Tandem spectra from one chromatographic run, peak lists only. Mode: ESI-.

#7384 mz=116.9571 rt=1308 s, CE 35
59.346 72
81.562 80
82.287 82
96.405 100

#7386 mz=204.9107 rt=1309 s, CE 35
50.050 5
56.994 100
59.983 14
62.960 6
70.955 7
204.911 10

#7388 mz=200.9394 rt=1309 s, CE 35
50.778 65
51.825 72
53.046 73
88.785 82
108.821 100
131.867 81
134.423 81
171.966 95
179.293 80

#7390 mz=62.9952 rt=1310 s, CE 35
59.143 86
60.946 100
61.264 97

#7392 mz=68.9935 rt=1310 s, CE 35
68.994 100

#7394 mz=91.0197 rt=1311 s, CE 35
76.124 100

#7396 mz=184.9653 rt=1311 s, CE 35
58.947 75
64.095 82
77.016 91
106.929 100

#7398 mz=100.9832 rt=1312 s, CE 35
71.066 92
83.765 100

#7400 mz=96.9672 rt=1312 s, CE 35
58.702 85
61.957 87
69.674 86
89.094 100
92.057 88

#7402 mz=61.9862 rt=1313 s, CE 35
53.847 100

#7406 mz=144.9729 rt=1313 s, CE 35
50.186 49
56.994 100
60.666 52
88.995 66
94.822 58
121.177 55

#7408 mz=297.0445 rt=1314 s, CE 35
55.437 83
72.487 87
81.329 81
92.873 87
93.401 87
118.136 100
150.235 88
169.244 86
172.031 91
226.626 90
237.531 85

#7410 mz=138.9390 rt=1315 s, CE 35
54.006 6
56.994 100
59.983 27
136.898 7

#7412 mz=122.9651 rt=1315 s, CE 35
50.738 95
63.145 83
66.867 93
85.947 98
117.469 100
118.653 95

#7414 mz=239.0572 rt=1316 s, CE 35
53.865 93
58.925 83
60.945 85
65.138 86
103.477 91
224.821 100
237.312 93

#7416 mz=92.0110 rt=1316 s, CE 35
56.336 76
59.132 84
60.568 87
75.954 100

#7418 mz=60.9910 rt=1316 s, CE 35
51.429 81
52.384 82
54.682 100

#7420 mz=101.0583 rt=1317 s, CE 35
55.937 75
58.891 52
59.992 58
65.987 64
67.085 64
71.100 72
81.897 87
83.100 68
84.022 78
85.118 71
85.871 78
86.989 81
87.882 75
88.867 100
88.979 73
92.009 73
98.115 73

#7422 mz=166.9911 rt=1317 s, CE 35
58.913 72
69.437 100
73.707 74
78.211 79
79.187 73
79.963 78
97.274 77

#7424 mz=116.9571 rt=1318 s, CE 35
50.749 70
75.972 100
81.425 90
81.712 84
95.735 94
97.669 89
102.450 98

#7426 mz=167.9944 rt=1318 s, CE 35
50.871 17
68.993 100
98.883 19
115.798 19

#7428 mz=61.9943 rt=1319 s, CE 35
51.005 81
51.428 96
52.358 74
52.701 95
53.234 100
54.694 82
56.114 91
56.561 78
56.861 93
57.405 76
57.409 87
57.961 86
58.830 82
59.377 81
59.730 87
59.959 83
60.191 90
60.446 80

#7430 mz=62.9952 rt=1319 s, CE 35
50.255 61
51.953 81
57.232 70
57.436 100
58.608 82
58.756 85
59.587 77
60.086 76
61.016 70
61.167 91

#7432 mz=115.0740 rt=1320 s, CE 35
56.260 94
57.245 81
58.688 99
64.500 100
70.791 85
89.329 83
95.537 92
103.192 97
105.438 90

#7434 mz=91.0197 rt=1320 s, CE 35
63.221 91
70.125 100
79.698 100

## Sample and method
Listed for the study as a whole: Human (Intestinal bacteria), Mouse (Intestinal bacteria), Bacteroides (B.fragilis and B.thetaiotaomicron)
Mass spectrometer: Thermo Q-Exactive HF
This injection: material: microbial cells; time: 24 h; treatment: 13C-labelled inulin tracer; method: HILIC-HRMS
Title: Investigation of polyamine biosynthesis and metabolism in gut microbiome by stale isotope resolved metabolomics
